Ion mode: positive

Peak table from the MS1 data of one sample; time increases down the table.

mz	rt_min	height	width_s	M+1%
103.961	15.25	2.3e1	9	-
672.643	15.25	2.2e1	4	-
506.476	15.25	2.1e1	11	-
511.505	15.25	1.6e1	6	-
927.236	15.25	1.4e1	6	-
101.013	15.26	3.7e1	12	-
662.653	15.26	3.3e1	5	-
604.587	15.26	3.3e1	9	-
182.195	15.26	2.1e1	10	-
480.454	15.26	1.7e1	7	-
470.472	15.26	1.4e1	4	-
570.603	15.26	1.3e1	4	-
541.206	15.26	3.9e1	5	-
467.282	15.26	2.5e1	12	-
449.267	15.26	2.0e1	4	-
653.662	15.26	1.4e1	5	-
514.535	15.26	1.4e1	4	-
602.571	15.27	2.8e1	9	-
638.656	15.27	2.2e1	3	-
201.981	15.27	9.8e0	6	-
927.265	15.28	1.7e1	5	-
385.287	15.28	1.5e1	7	-
589.245	15.28	1.2e1	4	-
341.904	15.28	1.1e1	4	-
895.427	15.28	1.1e1	4	-
188.985	15.28	1.1e1	9	-
550.533	15.29	4.9e1	4	-
552.557	15.29	3.5e1	4	-
520.498	15.29	3.0e1	5	50
618.587	15.29	2.6e1	4	-
183.969	15.29	1.5e1	4	-
149.024	15.29	9.1e0	5	-
594.605	15.30	3.8e1	13	-
548.525	15.30	3.6e1	10	-
540.547	15.30	3.1e1	5	-
546.499	15.30	2.3e1	5	-
702.684	15.30	1.3e1	5	-
521.481	15.30	1.3e1	5	-
371.289	15.30	9.1e0	4	-
512.530	15.31	3.1e1	7	-
580.576	15.31	2.9e1	5	-
560.527	15.31	2.9e1	5	-
146.983	15.31	2.7e1	24	-
619.593	15.31	1.9e1	4	-
495.462	15.31	1.2e1	2	-
580.587	15.31	3.6e1	5	-
674.651	15.31	2.3e1	6	-
670.624	15.31	1.7e1	5	-
615.553	15.31	1.4e1	3	-
109.521	15.31	1.0e1	12	-
532.493	15.32	2.5e1	15	-
647.631	15.32	2.2e1	7	-
609.616	15.32	1.8e1	5	-
686.659	15.32	1.8e1	9	-
137.969	15.32	1.7e1	4	-
617.578	15.32	1.7e1	5	-
544.512	15.32	1.1e1	5	-
138.983	15.33	4.1e1	12	-
618.598	15.33	2.8e1	5	-
579.570	15.33	2.2e1	5	-
563.537	15.33	2.2e1	4	-
485.297	15.33	2.1e1	4	-
537.527	15.33	1.9e1	3	-
623.624	15.33	1.5e1	4	-
113.518	15.33	1.4e1	10	-
587.549	15.33	1.4e1	9	-
610.630	15.34	3.2e1	3	-
581.585	15.34	2.5e1	6	-
140.960	15.34	2.0e1	4	-
599.421	15.34	1.4e1	4	-
716.205	15.34	1.4e1	4	-
128.956	15.34	1.3e1	8	-
663.475	15.34	1.3e1	6	-
207.032	15.34	9.1e0	5	-
101.011	15.35	3.6e1	22	-
593.586	15.35	3.1e1	6	-
676.675	15.35	2.8e1	8	-
338.347	15.35	2.7e1	6	-
506.469	15.35	2.3e1	7	-
518.479	15.35	2.0e1	12	-
600.411	15.35	1.2e1	3	-
620.610	15.36	4.1e1	9	-
644.618	15.36	2.6e1	6	-
182.192	15.36	2.0e1	6	-
621.604	15.36	1.9e1	3	-
533.480	15.36	1.4e1	3	-
641.145	15.36	1.3e1	8	-
399.310	15.36	1.1e1	7	-
552.546	15.36	4.1e1	4	-
165.994	15.36	3.6e1	4	-
616.591	15.36	2.6e1	5	-
286.911	15.36	2.4e1	10	-
466.437	15.36	1.7e1	6	-
445.308	15.36	1.6e1	4	-
698.641	15.36	1.3e1	6	-
557.476	15.36	1.1e1	5	-
337.270	15.36	1.1e1	4	-
562.541	15.37	4.4e1	4	-
567.576	15.37	2.7e1	5	-
498.501	15.37	2.2e1	10	-
